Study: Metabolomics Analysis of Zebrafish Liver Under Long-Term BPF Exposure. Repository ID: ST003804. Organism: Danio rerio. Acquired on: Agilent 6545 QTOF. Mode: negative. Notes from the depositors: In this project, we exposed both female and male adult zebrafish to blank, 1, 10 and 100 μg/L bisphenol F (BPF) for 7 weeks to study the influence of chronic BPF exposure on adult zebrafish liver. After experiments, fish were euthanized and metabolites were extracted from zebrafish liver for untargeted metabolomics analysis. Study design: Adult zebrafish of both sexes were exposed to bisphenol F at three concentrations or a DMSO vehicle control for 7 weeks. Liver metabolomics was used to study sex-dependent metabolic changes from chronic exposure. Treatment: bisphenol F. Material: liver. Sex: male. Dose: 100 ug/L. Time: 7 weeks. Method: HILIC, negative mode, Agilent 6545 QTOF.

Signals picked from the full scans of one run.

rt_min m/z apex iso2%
1.16 115.1 6.8e2 -
1.17 279.0 5.6e3 -
1.19 763.6 4.4e3 14
1.19 178.0 1.9e3 -
1.19 129.1 8.7e2 -
1.19 123.9 5.1e2 -
1.19 333.1 4.8e2 -
1.19 381.2 4.3e2 -
1.21 568.3 7.3e2 -
1.21 262.1 4.2e2 -
1.21 290.1 3.7e2 -
1.22 129.1 2.4e3 -
1.22 447.3 1.8e3 -
1.22 643.3 1.7e3 -
1.22 237.1 1.1e3 -
1.24 619.3 4.1e3 -
1.24 617.3 3.4e3 -
1.24 599.3 1.9e3 -
1.24 242.2 1.1e3 -
1.24 506.3 7.9e2 -
1.24 597.3 6.3e2 -
1.26 480.3 1.1e4 -
1.26 628.3 6.6e3 11
1.26 524.3 4.6e3 10
1.26 547.3 1.8e3 -
1.26 348.1 1.3e3 -
1.26 650.4 1.0e3 -
1.26 207.1 6.5e2 -
1.26 496.3 6.3e2 -
1.26 352.3 6.1e2 -
1.26 500.3 4.6e2 -
1.27 556.3 5.4e4 -
1.27 242.1 4.5e4 2
1.27 452.3 9.1e3 -
1.27 582.3 6.6e3 -
1.27 584.4 3.9e3 -
1.27 540.3 3.6e3 -
1.27 115.1 3.1e3 -
1.27 580.3 3.0e3 -
1.27 134.0 2.0e3 -
